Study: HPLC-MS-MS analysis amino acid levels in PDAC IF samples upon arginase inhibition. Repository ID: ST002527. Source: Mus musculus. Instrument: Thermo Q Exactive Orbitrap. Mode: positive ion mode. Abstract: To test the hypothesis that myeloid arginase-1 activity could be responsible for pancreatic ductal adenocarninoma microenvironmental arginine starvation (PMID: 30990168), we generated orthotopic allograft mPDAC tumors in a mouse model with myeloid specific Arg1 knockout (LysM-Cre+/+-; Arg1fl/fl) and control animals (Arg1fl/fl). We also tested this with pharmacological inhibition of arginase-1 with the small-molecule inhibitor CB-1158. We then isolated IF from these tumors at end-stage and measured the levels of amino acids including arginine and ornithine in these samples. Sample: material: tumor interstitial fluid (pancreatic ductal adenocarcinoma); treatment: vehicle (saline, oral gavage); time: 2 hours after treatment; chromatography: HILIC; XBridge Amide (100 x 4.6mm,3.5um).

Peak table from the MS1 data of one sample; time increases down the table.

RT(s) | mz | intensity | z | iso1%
201 | 245.1745 | 1.1e5 | - | -
201 | 383.3299 | 7.8e4 | - | -
201 | 229.1795 | 6.4e4 | - | -
201 | 403.1102 | 6.1e4 | - | -
203 | 460.2931 | 9.5e5 | 1 | 19
203 | 355.3676 | 5.8e5 | 1 | 27
203 | 424.2818 | 4.6e5 | 1 | 28
203 | 400.2531 | 4.0e5 | 1 | 18
203 | 457.3031 | 3.4e5 | - | -
203 | 173.1323 | 2.8e5 | - | -
203 | 485.2885 | 2.4e5 | - | -
203 | 408.3073 | 2.1e5 | - | -
203 | 481.2224 | 2.1e5 | - | -
203 | 407.1373 | 2.0e5 | - | -
203 | 209.1772 | 2.0e5 | - | -
203 | 208.1694 | 1.8e5 | - | -
203 | 396.3944 | 1.5e5 | - | -
203 | 421.2327 | 1.4e5 | - | -
203 | 330.2094 | 1.2e5 | - | -
203 | 319.2837 | 1.2e5 | - | -
203 | 457.2452 | 1.2e5 | - | -
203 | 389.0947 | 1.1e5 | - | -
203 | 441.7870 | 1.1e5 | 2 | 51
203 | 344.2251 | 9.4e4 | - | -
203 | 378.3582 | 9.1e4 | - | -
203 | 373.2488 | 9.0e4 | - | -
203 | 391.1639 | 8.3e4 | - | -
203 | 212.2007 | 8.0e4 | - | -
203 | 321.3150 | 8.0e4 | - | -
203 | 318.2996 | 7.5e4 | - | -
203 | 373.1205 | 6.9e4 | - | -
203 | 465.2479 | 6.7e4 | - | -
203 | 435.1563 | 6.5e4 | - | -
203 | 492.4043 | 5.6e4 | - | -
203 | 149.1324 | 5.5e4 | - | -
203 | 474.2482 | 4.4e4 | - | -
204 | 397.2708 | 8.4e5 | 1 | 28
204 | 122.0810 | 7.0e5 | - | -
204 | 381.2969 | 5.7e5 | 1 | 31
204 | 452.3940 | 5.1e5 | - | -
204 | 446.3833 | 4.9e5 | 1 | 37
204 | 409.2799 | 4.4e5 | 1 | 31
204 | 369.1821 | 3.2e5 | - | -
204 | 410.3732 | 2.8e5 | - | -
204 | 81.9877 | 2.7e5 | - | -
204 | 392.2538 | 2.7e5 | - | -
204 | 390.2776 | 2.6e5 | - | -
204 | 412.3894 | 2.5e5 | - | -
204 | 494.2060 | 2.3e5 | - | -
204 | 422.3835 | 2.2e5 | - | -
204 | 450.3070 | 2.0e5 | - | -
204 | 334.3101 | 1.9e5 | - | -
204 | 478.3729 | 1.8e5 | 1 | 41
204 | 364.3416 | 1.8e5 | - | -
204 | 262.2011 | 1.6e5 | - | -
204 | 443.2402 | 1.6e5 | - | -
204 | 452.3361 | 1.5e5 | - | -
204 | 411.3462 | 1.2e5 | - | -
204 | 430.2223 | 1.2e5 | - | -
204 | 448.3626 | 1.0e5 | - | -
204 | 381.3144 | 1.0e5 | - | -
204 | 331.1553 | 9.9e4 | - | -
204 | 471.3659 | 9.8e4 | - | -
204 | 383.1413 | 9.4e4 | - | -
204 | 429.3569 | 7.8e4 | - | -
204 | 367.1670 | 7.8e4 | - | -
204 | 403.2380 | 6.6e4 | - | -
204 | 335.2941 | 6.2e4 | - | -
206 | 341.3044 | 7.3e5 | 1 | 21
206 | 422.3104 | 3.6e5 | - | -
206 | 466.4088 | 3.5e5 | 1 | 27
206 | 474.4141 | 3.4e5 | - | -
206 | 427.2347 | 3.2e5 | 1 | 22
206 | 392.2922 | 2.7e5 | - | -
206 | 383.3154 | 2.6e5 | - | -
206 | 366.3000 | 2.4e5 | - | -
206 | 340.0843 | 2.3e5 | - | -
206 | 401.3253 | 2.2e5 | - | -
206 | 439.2811 | 2.2e5 | - | -
206 | 473.3217 | 1.9e5 | - | -
206 | 413.1948 | 1.7e5 | - | -
206 | 326.3048 | 1.7e5 | - | -
206 | 430.2086 | 1.6e5 | - | -
206 | 389.2230 | 1.6e5 | - | -
206 | 487.3389 | 1.6e5 | - | -
206 | 313.2732 | 1.6e5 | - | -
206 | 419.3147 | 1.5e5 | - | -
206 | 332.1485 | 1.4e5 | - | -
206 | 328.3203 | 1.2e5 | - | -
206 | 480.4248 | 1.2e5 | - | -
206 | 348.2889 | 1.1e5 | - | -
206 | 458.3471 | 1.0e5 | - | -
206 | 416.3728 | 1.0e5 | - | -
206 | 243.1014 | 1.0e5 | - | -
206 | 106.0862 | 6.6e4 | - | -
206 | 95.0854 | 5.1e4 | - | -
207 | 299.2576 | 5.4e5 | 1 | 16
207 | 388.3415 | 5.3e5 | - | -
207 | 380.3365 | 5.0e5 | 1 | 26
207 | 394.3522 | 4.3e5 | - | -
207 | 368.3154 | 3.6e5 | 1 | 29
207 | 370.3311 | 3.1e5 | 1 | 37
207 | 346.3310 | 2.8e5 | 1 | 36
207 | 375.2071 | 2.7e5 | - | -
207 | 418.1756 | 2.6e5 | 1 | 33
207 | 350.3259 | 2.6e5 | - | -
207 | 263.1276 | 2.2e5 | - | -
207 | 98.3201 | 2.0e5 | - | -
207 | 296.2250 | 1.9e5 | - | -
207 | 253.2523 | 1.9e5 | - | -
207 | 409.3201 | 1.8e5 | - | -
207 | 281.2471 | 1.6e5 | - | -
207 | 339.1359 | 1.6e5 | - | -
207 | 310.2404 | 1.2e5 | - | -
207 | 84.0573 | 1.1e5 | - | -
207 | 97.5789 | 8.0e4 | - | -
208 | 468.3887 | 8.1e5 | 1 | 23
208 | 424.3626 | 7.7e5 | 1 | 25
208 | 438.3781 | 7.7e5 | 1 | 38
208 | 331.2837 | 7.6e5 | 1 | 15
208 | 299.1484 | 6.7e5 | 1 | 15
208 | 496.4200 | 4.3e5 | 1 | 29
208 | 103.8014 | 3.8e5 | - | -
208 | 459.3065 | 3.3e5 | 1 | 35
208 | 176.1068 | 2.6e5 | - | -
208 | 445.2911 | 2.4e5 | - | -
208 | 308.2790 | 2.3e5 | - | -
208 | 407.3004 | 1.9e5 | - | -
208 | 369.1254 | 1.9e5 | - | -
208 | 431.9055 | 1.9e5 | - | -
208 | 165.0755 | 1.8e5 | - | -
208 | 414.9001 | 1.7e5 | - | -
208 | 443.3331 | 1.7e5 | - | -
208 | 267.2679 | 1.6e5 | - | -
208 | 429.3183 | 1.5e5 | - | -
208 | 476.3210 | 1.4e5 | - | -
208 | 487.3596 | 1.3e5 | - | -
208 | 421.3170 | 1.3e5 | - | -
208 | 399.1918 | 1.3e5 | - | -
208 | 401.2662 | 1.3e5 | - | -
208 | 147.0649 | 1.3e5 | - | -
208 | 104.0522 | 1.3e5 | - | -
208 | 388.3047 | 9.9e4 | - | -
208 | 460.2682 | 9.5e4 | - | -
208 | 91.0541 | 8.4e4 | - | -
208 | 456.1310 | 7.9e4 | - | -
208 | 108.5765 | 7.4e4 | - | -
208 | 105.0688 | 7.4e4 | - | -
208 | 385.2917 | 6.8e4 | - | -
208 | 315.1220 | 6.6e4 | - | -
210 | 489.3170 | 4.2e5 | 1 | 31
210 | 108.0579 | 3.8e5 | - | -
210 | 396.3309 | 3.0e5 | - | -
210 | 339.2889 | 3.0e5 | - | -
210 | 132.0806 | 2.1e5 | - | -
210 | 107.0854 | 1.9e5 | - | -
210 | 265.2524 | 1.8e5 | - | -
210 | 117.0697 | 1.6e5 | - | -
210 | 429.2265 | 1.4e5 | - | -
210 | 352.3054 | 1.4e5 | - | -
210 | 359.2334 | 1.3e5 | - | -
210 | 127.0388 | 1.3e5 | - | -
210 | 115.0541 | 1.1e5 | - | -
210 | 277.1066 | 1.1e5 | - | -
210 | 129.0544 | 1.1e5 | - | -
210 | 108.3087 | 1.0e5 | - | -
210 | 344.3155 | 1.0e5 | - | -
210 | 423.3091 | 9.8e4 | - | -
210 | 118.3145 | 9.3e4 | - | -
210 | 105.8979 | 7.2e4 | - | -
211 | 415.1880 | 6.2e5 | - | -
211 | 400.3783 | 5.2e5 | 1 | 29
211 | 413.2665 | 4.5e5 | - | -
211 | 397.2920 | 4.1e5 | 1 | 23
211 | 133.0645 | 3.8e5 | - | -
211 | 440.3571 | 3.0e5 | - | -
211 | 384.7717 | 2.7e5 | - | -
211 | 461.2866 | 2.2e5 | - | -
211 | 113.2902 | 2.1e5 | - | -
211 | 353.2680 | 2.1e5 | - | -
211 | 355.1098 | 2.0e5 | - | -
211 | 279.1223 | 1.8e5 | - | -
211 | 415.2804 | 1.8e5 | - | -
211 | 308.2216 | 1.8e5 | - | -
211 | 415.5192 | 1.7e5 | - | -
211 | 340.1552 | 1.1e5 | - | -
211 | 475.4183 | 9.9e4 | - | -
211 | 149.0959 | 7.8e4 | - | -
213 | 433.3510 | 8.7e5 | 1 | 23
213 | 267.1224 | 6.9e5 | 1 | 15
213 | 372.3467 | 5.3e5 | 1 | 36
213 | 436.3991 | 4.5e5 | 1 | 29
213 | 327.2526 | 4.2e5 | - | -
213 | 383.2187 | 4.2e5 | - | -
213 | 121.0646 | 3.6e5 | - | -
213 | 484.3830 | 2.6e5 | 1 | 37
213 | 385.2737 | 2.2e5 | - | -
213 | 432.2854 | 2.1e5 | - | -
213 | 281.1016 | 1.8e5 | - | -
213 | 316.2842 | 1.7e5 | - | -
213 | 257.0571 | 1.5e5 | - | -
213 | 369.1691 | 1.4e5 | - | -
213 | 298.0833 | 1.3e5 | - | -
213 | 484.3649 | 1.2e5 | - | -
213 | 419.3720 | 1.1e5 | - | -
213 | 353.1517 | 1.0e5 | - | -
213 | 298.2735 | 7.3e4 | - | -
213 | 96.0442 | 6.3e4 | - | -
214 | 274.0836 | 9.3e5 | 1 | 12
214 | 256.2268 | 8.4e5 | 1 | 19
214 | 434.3832 | 4.4e5 | 1 | 27
214 | 118.0649 | 3.5e5 | - | -
214 | 367.2449 | 3.3e5 | - | -
214 | 427.3020 | 2.8e5 | - | -
214 | 254.2111 | 2.1e5 | - | -
214 | 295.0125 | 1.8e5 | - | -
214 | 331.1298 | 1.7e5 | - | -
214 | 268.2269 | 1.3e5 | - | -
214 | 348.2736 | 1.3e5 | - | -
214 | 462.3530 | 1.3e5 | - | -
214 | 192.1381 | 1.1e5 | - | -
214 | 426.3235 | 1.0e5 | - | -
214 | 439.3387 | 1.0e5 | - | -
214 | 429.1900 | 7.4e4 | - | -
215 | 356.3517 | 3.9e5 | 1 | 25
215 | 443.2762 | 3.8e5 | 1 | 27
215 | 315.1100 | 2.9e5 | - | -
215 | 67.0417 | 2.8e5 | - | -
215 | 405.3200 | 2.0e5 | - | -
215 | 105.0698 | 1.7e5 | - | -
215 | 283.2489 | 1.5e5 | - | -
215 | 343.1873 | 1.5e5 | - | -
215 | 477.3567 | 1.2e5 | - | -
215 | 414.2843 | 1.1e5 | - | -
215 | 411.2866 | 1.1e5 | - | -
215 | 457.2837 | 8.7e4 | - | -
215 | 346.2577 | 5.9e4 | - | -
217 | 242.2112 | 3.9e5 | - | -
217 | 413.3230 | 3.3e5 | - | -
217 | 463.3414 | 2.8e5 | 2 | 58
217 | 438.2971 | 2.8e5 | - | -
217 | 429.2966 | 2.5e5 | - | -
217 | 391.3406 | 2.4e5 | - | -
217 | 476.2726 | 2.4e5 | - | -
217 | 240.1954 | 2.2e5 | - | -
217 | 175.1479 | 2.0e5 | - | -
217 | 376.1746 | 1.8e5 | - | -
217 | 227.2114 | 1.6e5 | - | -
217 | 239.1275 | 1.4e5 | - | -
217 | 440.2016 | 1.3e5 | - | -
217 | 485.1930 | 1.2e5 | - | -
217 | 170.1287 | 6.6e4 | - | -
217 | 230.1747 | 6.3e4 | - | -
218 | 297.1327 | 9.5e5 | 1 | 15
218 | 372.2927 | 6.0e5 | - | -
218 | 469.1613 | 5.7e5 | 1 | 26
218 | 211.1690 | 5.4e5 | 1 | 15
218 | 418.1856 | 5.2e5 | 1 | 21
218 | 193.1584 | 3.2e5 | - | -
218 | 329.1490 | 3.0e5 | - | -
218 | 439.1144 | 2.6e5 | - | -
218 | 112.8956 | 2.4e5 | - | -
218 | 371.2789 | 2.3e5 | - | -
218 | 229.1797 | 2.0e5 | - | -
218 | 441.3286 | 1.9e5 | 2 | 49
218 | 370.2771 | 1.9e5 | - | -
218 | 432.3666 | 1.3e5 | - | -
218 | 229.1932 | 8.0e4 | - | -
218 | 418.2425 | 7.3e4 | - | -
218 | 109.1010 | 6.6e4 | - | -
219 | 286.2485 | 7.9e5 | - | -
219 | 269.1282 | 4.3e5 | 1 | 18
219 | 401.1583 | 2.2e5 | - | -
219 | 410.2664 | 1.9e5 | - | -
219 | 442.3360 | 1.7e5 | - | -
219 | 485.8561 | 1.7e5 | 2 | 72
219 | 449.3256 | 1.3e5 | - | -
219 | 422.3019 | 1.1e5 | - | -
219 | 96.9217 | 1.1e5 | - | -
219 | 471.3384 | 1.1e5 | - | -
219 | 215.1640 | 9.8e4 | - | -
219 | 447.2005 | 9.8e4 | - | -
219 | 288.2530 | 9.5e4 | - | -
219 | 397.1038 | 8.2e4 | - | -
219 | 184.1806 | 6.3e4 | - | -
221 | 344.2613 | 6.0e5 | 1 | 28
221 | 236.1617 | 3.8e5 | - | -
221 | 316.2113 | 3.7e5 | - | -
221 | 403.1747 | 2.8e5 | - | -
221 | 272.2329 | 1.9e5 | - | -
221 | 190.1257 | 1.8e5 | - | -
221 | 347.1595 | 1.6e5 | - | -
221 | 489.2583 | 1.2e5 | - | -
221 | 319.2262 | 1.2e5 | - | -
221 | 381.3106 | 9.9e4 | - | -
221 | 179.1428 | 9.6e4 | - | -
221 | 369.2741 | 8.7e4 | - | -
221 | 315.1332 | 8.5e4 | - | -
221 | 151.0865 | 8.1e4 | - | -
221 | 161.1323 | 6.1e4 | - | -
221 | 131.0814 | 5.8e4 | - | -
221 | 261.1096 | 5.7e4 | - | -
222 | 420.2011 | 9.3e5 | 1 | 23
222 | 134.0599 | 8.2e5 | 1 | 10
222 | 252.1358 | 4.3e5 | - | -
222 | 441.1302 | 3.6e5 | - | -
222 | 200.1642 | 2.9e5 | - | -
222 | 283.1174 | 1.9e5 | - | -
222 | 197.1533 | 1.7e5 | - | -
222 | 254.2476 | 1.6e5 | - | -
222 | 461.2274 | 1.1e5 | - | -
222 | 149.0595 | 1.0e5 | - | -
222 | 456.3150 | 9.6e4 | - | -
222 | 427.3268 | 9.5e4 | - | -
222 | 493.8532 | 8.8e4 | - | -
222 | 233.0782 | 8.4e4 | - | -
222 | 493.3517 | 8.3e4 | - | -
222 | 244.1541 | 6.1e4 | - | -
222 | 141.0909 | 3.7e4 | - | -
224 | 485.3562 | 3.6e5 | 1 | 34
224 | 303.2314 | 1.9e5 | - | -
224 | 240.2319 | 1.8e5 | - | -
224 | 390.0709 | 1.1e5 | - | -
224 | 211.0962 | 8.5e4 | - | -
224 | 431.2660 | 8.5e4 | - | -
224 | 384.2946 | 7.6e4 | - | -
224 | 212.1642 | 7.3e4 | - | -
224 | 146.0598 | 6.2e4 | - | -
224 | 454.2787 | 5.4e4 | - | -
224 | 451.3633 | 5.0e4 | - | -
224 | 394.3136 | 4.9e4 | - | -
224 | 123.0803 | 4.8e4 | - | -
225 | 442.3001 | 9.1e4 | - | -
225 | 212.0915 | 9.1e4 | - | -
227 | 243.1827 | 8.0e4 | - | -
228 | 216.1955 | 1.9e5 | 1 | 13
228 | 486.3265 | 5.7e4 | - | -
228 | 186.1486 | 5.5e4 | - | -
228 | 472.3285 | 4.6e4 | - | -
230 | 264.1803 | 1.0e5 | - | -
230 | 229.1432 | 9.2e4 | - | -
230 | 100.0392 | 4.8e4 | - | -
230 | 494.3413 | 3.9e4 | - | -
231 | 184.0731 | 1.5e5 | - | -
231 | 124.9997 | 6.5e4 | - | -
231 | 382.4403 | 3.3e4 | - | -
231 | 86.0235 | 3.2e4 | - | -
233 | 90.0912 | 3.0e5 | - | -
233 | 443.3078 | 6.6e4 | - | -
234 | 398.7614 | 8.1e4 | 1 | 22
234 | 402.3930 | 6.7e4 | - | -
234 | 465.8226 | 4.9e4 | - | -
236 | 212.2007 | 2.6e5 | - | -
236 | 487.3339 | 1.0e5 | - | -
236 | 257.2221 | 5.3e4 | - | -
236 | 108.0573 | 4.7e4 | - | -
237 | 330.3362 | 8.4e5 | 1 | 23
237 | 419.1692 | 4.1e5 | - | -
237 | 388.3928 | 3.5e5 | 1 | 25
237 | 436.1960 | 2.7e5 | - | -
237 | 90.0913 | 2.4e5 | - | -
237 | 383.3007 | 1.5e5 | - | -
237 | 325.2475 | 1.3e5 | - | -
237 | 283.1171 | 1.3e5 | - | -
237 | 457.1251 | 1.2e5 | - | -
237 | 401.1591 | 1.2e5 | - | -
237 | 108.0806 | 1.1e5 | - | -
237 | 83.0577 | 1.1e5 | - | -
237 | 251.1853 | 9.2e4 | - | -
237 | 384.2578 | 6.0e4 | - | -
237 | 354.2638 | 5.7e4 | - | -
237 | 184.1806 | 5.5e4 | - | -
237 | 458.4192 | 5.5e4 | - | -
237 | 315.2741 | 5.0e4 | - | -
237 | 198.0103 | 4.7e4 | - | -
237 | 94.0619 | 4.0e4 | - | -
237 | 116.1069 | 4.0e4 | - | -
237 | 82.0417 | 3.6e4 | - | -
238 | 316.3207 | 4.5e5 | 1 | 22
238 | 466.1745 | 3.8e5 | - | -
238 | 263.2003 | 2.4e5 | - | -
238 | 414.2861 | 1.5e5 | - | -
238 | 454.1705 | 1.4e5 | - | -
238 | 488.3411 | 1.2e5 | - | -
238 | 472.3106 | 9.8e4 | - | -
238 | 83.0631 | 7.7e4 | - | -
238 | 494.4038 | 7.5e4 | - | -
238 | 223.1074 | 7.2e4 | - | -
238 | 176.1132 | 6.7e4 | - | -
238 | 493.2393 | 6.6e4 | - | -
238 | 446.2074 | 6.6e4 | - | -
238 | 269.1354 | 6.1e4 | - | -
238 | 170.1286 | 5.9e4 | - | -
238 | 140.1070 | 5.1e4 | - | -
238 | 62.0602 | 4.6e4 | - | -
238 | 239.1484 | 3.8e4 | - | -
238 | 80.9930 | 3.5e4 | - | -
240 | 286.3100 | 4.3e5 | - | -
240 | 91.0507 | 2.6e5 | - | -
240 | 458.3128 | 2.5e5 | - | -
